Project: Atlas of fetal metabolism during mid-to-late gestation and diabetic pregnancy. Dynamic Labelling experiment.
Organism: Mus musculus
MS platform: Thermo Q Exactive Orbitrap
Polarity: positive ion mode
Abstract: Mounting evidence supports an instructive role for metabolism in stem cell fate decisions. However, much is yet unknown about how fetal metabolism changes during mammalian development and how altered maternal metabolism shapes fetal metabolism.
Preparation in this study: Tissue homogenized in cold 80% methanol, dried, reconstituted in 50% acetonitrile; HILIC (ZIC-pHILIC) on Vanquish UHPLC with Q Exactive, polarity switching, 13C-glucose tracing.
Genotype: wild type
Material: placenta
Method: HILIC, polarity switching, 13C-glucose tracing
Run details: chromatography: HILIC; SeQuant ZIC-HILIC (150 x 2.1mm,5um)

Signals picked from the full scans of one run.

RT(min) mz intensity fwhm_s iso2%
16.00 716.6095 1.0e4 13 -
16.00 98.9262 1.0e4 14 -
16.00 510.6625 9.9e3 13 -
16.00 378.7851 9.8e3 13 -
16.00 678.6526 9.8e3 13 -
16.00 760.6361 9.7e3 17 -
16.00 800.5922 9.7e3 17 -
16.00 838.5475 9.2e3 14 -
16.00 700.6353 7.8e3 17 -
16.00 898.5473 6.7e3 14 -
16.00 299.9465 6.4e3 20 -
16.00 164.8975 6.2e3 27 -
16.00 900.5447 6.0e3 14 -
16.00 351.0984 5.3e3 17 -
16.00 622.7244 4.6e3 17 -
16.00 254.8644 3.4e3 20 -
16.00 114.1189 3.1e3 34 -
16.05 421.1725 4.3e4 45 -
16.05 574.6365 2.3e4 20 -
16.05 614.6544 2.2e4 17 -
16.05 454.6964 2.1e4 17 -
16.05 492.6910 1.9e4 20 -
16.05 232.0400 1.8e4 30 -
16.05 416.7408 1.8e4 17 -
16.05 554.6525 1.5e4 13 -
16.05 714.6101 1.5e4 13 -
16.05 736.5928 1.4e4 20 -
16.05 616.6528 1.3e4 17 -
16.05 798.5931 1.2e4 17 -
16.05 698.6361 1.2e4 17 -
16.05 172.9192 1.1e4 24 -
16.05 738.5916 1.1e4 17 -
16.05 288.0062 1.1e4 24 -
16.05 545.6670 9.7e3 13 -
16.05 140.9174 9.5e3 34 -
16.05 638.6356 9.4e3 17 -
16.05 712.5471 9.2e3 17 -
16.05 638.6987 8.8e3 13 -
16.05 774.5479 8.6e3 17 -
16.05 391.1619 8.3e3 27 -
16.05 544.6677 7.9e3 17 -
16.05 374.7493 7.6e3 14 -
16.05 776.5461 6.6e3 13 -
16.05 587.6577 5.5e3 13 -
16.05 136.1120 2.8e3 41 -
16.11 138.9193 7.2e4 34 -
16.11 354.7792 6.7e4 27 -
16.11 436.7248 4.1e4 24 -
16.11 498.7250 2.1e4 20 -
16.11 598.6804 1.8e4 20 -
16.11 696.5728 9.6e3 20 -
16.11 400.7669 9.3e3 20 -
16.11 500.7230 9.1e3 20 -
16.11 660.6808 9.0e3 20 -
16.11 614.6262 8.7e3 20 -
16.11 537.6801 8.0e3 17 -
16.11 714.5460 8.0e3 17 -
16.11 600.6796 7.2e3 20 -
16.11 698.5713 6.5e3 20 -
16.11 630.6009 5.1e3 13 -
16.11 936.5023 5.1e3 13 -
16.11 302.8091 4.9e3 20 -
16.11 81.0259 4.1e3 157 -
16.17 72.0814 7.4e4 17 -
16.17 420.7509 3.6e4 13 -
16.17 558.6630 2.1e4 24 -
16.17 520.7068 1.8e4 27 -
16.17 476.7174 1.8e4 27 -
16.17 422.7489 1.2e4 13 -
16.17 212.0808 1.1e4 34 -
16.17 560.6609 9.2e3 20 -
16.17 820.5736 9.0e3 20 -
16.17 206.0246 3.3e3 24 -
16.22 282.8390 1.2e5 13 -
16.22 338.8053 6.6e4 17 -
16.22 404.7769 3.7e4 13 -
16.22 284.8371 2.6e4 13 -
16.22 542.6892 2.2e4 10 -
16.22 460.7435 1.9e4 10 -
16.22 482.7509 1.6e4 13 -
16.22 340.8034 1.6e4 17 -
16.22 382.7950 1.5e4 13 -
16.22 544.7511 8.9e3 27 -
16.28 322.8314 7.9e4 14 -
16.28 200.8936 5.2e4 17 -
16.28 388.8030 4.4e4 14 -
16.28 268.8632 1.8e4 10 -
16.28 212.9116 8.1e3 13 -
16.28 351.1308 6.0e3 44 -
16.28 135.0764 4.1e3 72 -
16.33 88.0761 9.8e4 55 -
16.33 306.8575 7.9e4 14 -
16.33 184.9197 5.1e4 24 -
16.33 372.8292 4.5e4 14 -
16.33 412.8215 2.8e4 14 -
16.33 478.7930 1.9e4 14 -
16.33 494.7668 1.9e4 14 -
16.33 228.0061 1.4e4 41 -
16.33 196.9379 1.3e4 17 -
16.33 308.8555 9.9e3 14 -
16.33 518.7850 9.8e3 14 -
16.33 350.8474 9.7e3 17 -
16.33 156.9453 7.6e3 17 -
16.33 180.9038 7.5e3 31 -
16.33 224.9119 6.9e3 21 -
16.33 267.9988 5.7e3 38 -
16.33 338.8523 4.9e3 14 -
16.33 377.9964 4.7e3 17 -
16.33 182.9486 4.5e3 52 -
16.33 152.0705 3.8e3 62 -
16.33 206.0892 3.7e3 28 -
16.33 204.1229 3.6e3 14 -
16.33 147.0803 3.2e3 17 -
16.39 290.8835 9.4e4 28 -
16.39 356.8551 5.8e4 24 -
16.39 396.8476 3.4e4 24 -
16.39 334.8733 9.7e3 24 -
16.39 584.7572 9.6e3 14 -
16.39 252.8894 8.2e3 28 -
16.39 242.8780 7.8e3 31 -
16.39 418.8554 7.6e3 28 -
16.39 440.8371 7.1e3 52 -
16.39 202.8856 6.5e3 34 -
16.39 292.8818 5.7e3 21 -
16.39 200.1280 4.2e3 137 -
16.39 218.9070 4.0e3 25 -
16.39 224.1275 3.6e3 51 -
16.46 462.8190 2.4e4 28 -
16.46 502.8119 1.2e4 28 -
16.46 568.7828 1.1e4 25 -
16.46 608.7747 5.0e3 18 -
16.46 524.8189 4.1e3 35 -
16.46 630.7830 3.3e3 24 -
16.46 286.2734 3.1e3 38 -
16.46 131.0814 3.1e3 17 -
16.51 318.8994 1.5e4 62 -
16.51 203.1067 4.5e3 189 -
16.51 592.8267 4.4e3 41 -
16.51 138.0912 3.5e3 34 -
16.51 314.1784 3.1e3 25 -
16.57 340.8813 7.9e4 55 -
16.57 446.8454 3.1e4 45 -
16.57 486.8379 1.6e4 42 -
16.57 424.8630 1.1e4 51 -
16.57 402.8814 1.1e4 59 -
16.57 357.9888 1.1e4 103 -
16.57 208.9387 1.1e4 66 -
16.57 266.8963 7.6e3 65 -
16.57 388.8505 7.3e3 42 -
16.57 314.9022 6.0e3 58 -
16.57 467.9862 5.4e3 55 -
16.57 252.9279 5.0e3 55 -
16.57 658.7714 4.6e3 20 -
16.57 332.8678 4.6e3 75 -
16.57 282.8704 4.4e3 25 -
16.57 507.9785 4.2e3 34 -
16.57 482.8022 4.0e3 89 -
16.57 674.7459 3.7e3 14 -
16.57 636.7909 3.5e3 17 -
16.57 140.1068 3.4e3 41 -
16.63 168.9459 9.2e4 100 -
16.63 186.9118 1.9e4 110 -
16.63 552.8096 1.4e4 41 -
16.63 362.0224 1.2e4 120 -
16.63 286.9276 8.5e3 48 -
16.63 128.9485 6.8e3 79 -
16.63 112.1082 6.5e3 116 -
16.63 262.9121 5.7e3 146 -
16.63 296.9175 5.7e3 38 -
16.63 570.8455 5.1e3 31 -
16.63 508.8453 4.7e3 51 -
16.63 272.9145 4.6e3 58 -
16.63 486.8634 4.4e3 27 -
16.63 578.7994 4.2e3 24 -
16.63 614.8086 4.1e3 24 -
16.63 133.1011 3.6e3 143 -
16.63 172.1693 3.1e3 31 -
16.63 186.2215 3.0e3 31 -
16.68 380.8736 4.2e4 55 -
16.68 226.9040 1.4e4 103 -
16.68 530.8269 7.1e3 41 -
16.68 112.1163 7.0e3 68 -
16.68 402.0148 6.6e3 75 -
16.68 423.9601 6.4e3 65 -
16.68 206.9430 4.7e3 58 -
16.68 165.0908 3.4e3 31 -
16.68 229.1990 3.3e3 41 -
16.68 197.1281 3.2e3 28 -
16.74 296.0509 1.5e4 173 -
16.74 128.9581 7.8e3 41 -
16.74 422.8379 7.5e3 169 -
16.74 466.8275 6.8e3 120 -
16.74 112.1090 5.7e3 44 -
16.74 550.8097 5.3e3 113 -
16.74 162.9532 4.7e3 159 -
16.74 306.9015 4.3e3 48 -
16.79 317.9963 9.3e3 123 -
16.79 366.8689 8.1e3 169 -
16.79 212.0780 7.0e3 41 -
16.79 128.9586 6.6e3 82 -
16.79 488.8093 5.9e3 120 -
16.79 93.0703 3.3e3 21 -
16.79 154.0531 3.2e3 14 -
16.85 164.9299 2.4e4 170 -
16.85 266.9142 1.2e4 169 -
16.85 284.9198 6.1e3 301 -
16.85 110.0715 4.5e3 396 -
16.85 212.0610 3.8e3 38 -
16.85 277.1791 3.5e3 85 -
16.85 288.8960 3.3e3 34 -
16.91 322.8787 9.8e3 170 -
16.91 112.0759 6.9e3 75 -
16.91 326.8806 3.9e3 61 -
16.91 114.1189 3.2e3 24 -
16.91 120.0558 2.9e3 20 -
16.97 180.9638 2.6e4 235 -
16.97 252.0247 1.9e4 180 -
16.97 139.1228 4.0e3 68 -
16.97 278.2017 3.6e3 62 -
16.97 528.8015 3.4e3 48 -
16.97 81.0452 3.2e3 52 -
16.97 462.8559 2.9e3 27 -
16.97 120.0809 2.8e3 20 -
17.02 484.8378 4.6e3 96 -
17.02 206.0892 3.4e3 14 -
17.08 212.0330 4.2e4 321 -
17.08 240.9300 1.1e4 249 -
17.08 128.9479 5.8e3 69 -
17.08 188.1282 4.6e3 402 -
17.08 320.8557 3.7e3 28 -
17.08 244.1328 3.0e3 55 -
17.08 317.1910 2.9e3 27 -
17.08 213.1842 2.9e3 31 -
17.08 244.1904 2.6e3 31 -
17.08 143.0702 2.5e3 41 -
17.14 79.0246 9.1e3 31 -
17.14 181.9386 8.5e3 44 -
17.14 197.1281 3.7e3 61 -
17.14 280.8635 3.4e3 31 -
17.14 199.0961 3.2e3 27 -
17.14 105.0702 2.6e3 34 -
17.19 572.7911 5.1e3 109 -
17.19 265.9179 3.9e3 55 -
17.19 185.9402 3.5e3 21 -
17.19 159.0763 3.2e3 65 -
17.19 316.8706 3.1e3 31 -
17.25 332.1848 4.0e3 34 -
17.25 200.9382 3.8e3 41 -
17.25 616.7804 2.8e3 44 -
17.31 95.0608 1.1e5 31 -
17.31 444.8456 9.6e3 231 -
17.31 292.8755 4.3e3 44 -
17.31 261.1591 3.6e3 45 -
17.31 147.1127 3.5e3 105 -
17.31 155.1177 3.1e3 55 -
17.37 202.9335 8.1e3 156 -
17.37 213.0358 3.3e3 31 -
17.37 103.0869 2.9e3 48 -
17.48 300.8843 4.6e3 169 -
17.48 240.9179 4.3e3 126 -
17.48 206.0667 4.1e3 109 -
17.48 566.7851 4.0e3 113 -
17.48 209.0597 3.6e3 130 -
17.54 193.1584 4.7e3 259 -
17.54 220.9248 4.7e3 241 -
17.54 97.0400 3.5e3 75 -
17.54 141.0657 3.4e3 58 -
17.54 152.1069 3.2e3 81 -
17.59 99.0444 3.2e3 75 -
17.59 426.8394 2.9e3 41 -
17.65 95.0607 1.1e5 13 -
17.65 119.0856 8.4e3 318 -
17.65 140.9589 5.6e3 290 -
17.65 242.9068 4.0e3 149 -
17.65 171.1090 3.8e3 37 -
17.65 171.1018 3.7e3 38 -
17.65 129.0910 3.5e3 41 -
17.65 186.1489 3.0e3 24 -
17.71 166.9748 2.4e4 323 -
17.71 362.8969 1.7e4 327 -
17.71 460.8218 1.0e4 238 -
17.71 215.0765 6.7e3 248 -
17.71 164.9204 4.3e3 146 -
17.71 218.9361 4.2e3 178 -
17.71 173.0919 3.9e3 87 -
17.71 172.1694 3.8e3 58 -
17.71 528.8278 3.7e3 142 -
17.71 137.0248 3.7e3 182 -
17.71 163.0388 3.6e3 103 -
17.71 137.0709 2.8e3 20 -
17.77 300.8968 1.8e4 310 -
17.77 199.0961 3.2e3 54 -
17.82 95.0608 1.2e5 27 -
17.82 272.9145 3.1e3 20 -
17.82 151.0752 3.0e3 45 -
17.88 88.0762 9.9e4 99 -
17.88 316.1875 1.6e4 255 -
17.88 400.8559 1.3e4 232 -
17.88 262.1431 4.4e3 91 -
17.88 128.9485 4.2e3 70 -
17.88 154.0531 3.8e3 51 -
17.88 240.1703 3.7e3 116 -
17.88 185.1172 3.3e3 138 -
17.88 165.0908 3.3e3 74 -
17.88 212.1181 3.0e3 31 -
17.94 382.8446 6.1e3 242 -
17.94 212.0610 4.3e3 77 -
17.94 79.0248 4.0e3 27 -
17.94 89.0714 3.7e3 255 -
17.94 291.1695 3.0e3 27 -
17.94 200.1839 2.9e3 24 -
17.99 142.9480 1.2e4 249 -
17.99 166.0861 4.4e3 272 -
17.99 206.9431 4.3e3 37 -
17.99 204.1227 4.0e3 95 -
17.99 224.1275 3.8e3 84 -
18.04 177.1273 4.2e3 167 -
18.04 375.1880 3.5e3 47 -
18.04 240.1225 3.2e3 34 -
18.10 79.0198 8.5e3 92 -
18.10 326.8805 3.7e3 57 -
18.10 168.1382 3.6e3 37 -
18.10 131.1623 3.5e3 54 -
18.10 153.1021 3.3e3 68 -
18.16 112.0756 6.3e3 31 -
18.16 112.1163 5.6e3 20 -
18.16 404.8577 4.0e3 185 -
18.16 90.0554 4.0e3 122 -
18.16 113.1091 3.0e3 24 -
18.21 95.0608 1.2e5 14 -
18.21 184.8886 7.8e3 94 -
18.21 223.9800 3.4e3 27 -
18.21 156.1382 3.4e3 105 -
18.21 110.0967 3.1e3 61 -
18.21 81.0452 3.0e3 41 -
18.21 288.1437 3.0e3 34 -
18.21 87.0558 2.8e3 31 -
18.27 140.1069 3.3e3 57 -
18.27 209.1539 3.1e3 41 -
18.27 105.0701 2.8e3 31 -
18.39 151.0752 3.1e3 50 -
18.50 256.0584 6.6e3 248 -
18.50 544.8042 5.8e3 221 -
18.50 87.0445 3.4e3 30 -
18.50 135.0764 3.3e3 77 -
18.50 290.9175 3.3e3 33 -
18.55 224.8808 4.8e3 111 -
18.55 168.1017 3.2e3 51 -
18.67 484.8381 4.0e3 33 -
18.67 182.1175 3.7e3 64 -
18.67 360.9015 3.1e3 40 -
18.67 264.1587 2.9e3 30 -
18.72 378.8740 2.0e4 378 -
18.72 112.0759 8.3e3 43 -
18.72 119.0856 7.2e3 126 -
18.72 197.1169 3.6e3 23 -
18.72 137.0708 3.4e3 44 -
18.72 550.8098 3.2e3 36 -
18.72 244.1903 2.6e3 23 -
18.78 344.8874 6.0e3 175 -
18.78 209.0597 4.0e3 73 -
18.78 300.9094 3.9e3 43 -
18.78 99.0444 3.6e3 30 -
18.78 139.1229 3.5e3 47 -
18.83 95.0608 1.1e5 16 -
18.83 382.8757 4.8e3 248 -
18.83 379.8992 3.5e3 26 -
18.83 156.9902 3.4e3 70 -
18.83 206.9428 3.2e3 30 -
18.94 112.1085 5.3e3 60 -
18.94 169.1334 4.7e3 122 -
18.94 116.1071 4.5e3 53 -
18.94 143.0702 3.7e3 103 -
18.94 154.0531 3.5e3 26 -
18.94 187.0965 3.3e3 30 -
18.94 123.0666 3.1e3 30 -
18.94 522.8225 2.8e3 23 -
18.99 88.0762 9.8e4 43 -
18.99 422.8635 1.7e4 309 -
18.99 96.0448 4.9e3 189 -
18.99 97.0400 4.7e3 106 -
18.99 244.1327 3.5e3 66 -
18.99 141.0657 3.4e3 50 -
18.99 129.0910 3.4e3 73 -
18.99 353.9331 3.0e3 49 -
19.05 438.8402 2.2e4 371 -
19.05 360.8634 1.5e4 323 -
19.05 212.0753 6.0e3 39 -
19.05 542.8138 4.3e3 189 -
19.05 126.0547 3.5e3 30 -
19.10 95.0607 1.2e5 49 -
19.10 232.1649 7.6e3 66 -
19.10 234.0890 5.1e3 53 -
19.10 111.0919 3.1e3 84 -
19.10 206.0667 3.0e3 36 -
19.16 185.1534 3.9e3 144 -
19.16 147.1126 3.6e3 20 -
19.21 238.1794 4.6e3 72 -
19.21 212.1179 4.3e3 70 -
19.21 376.9365 3.1e3 30 -
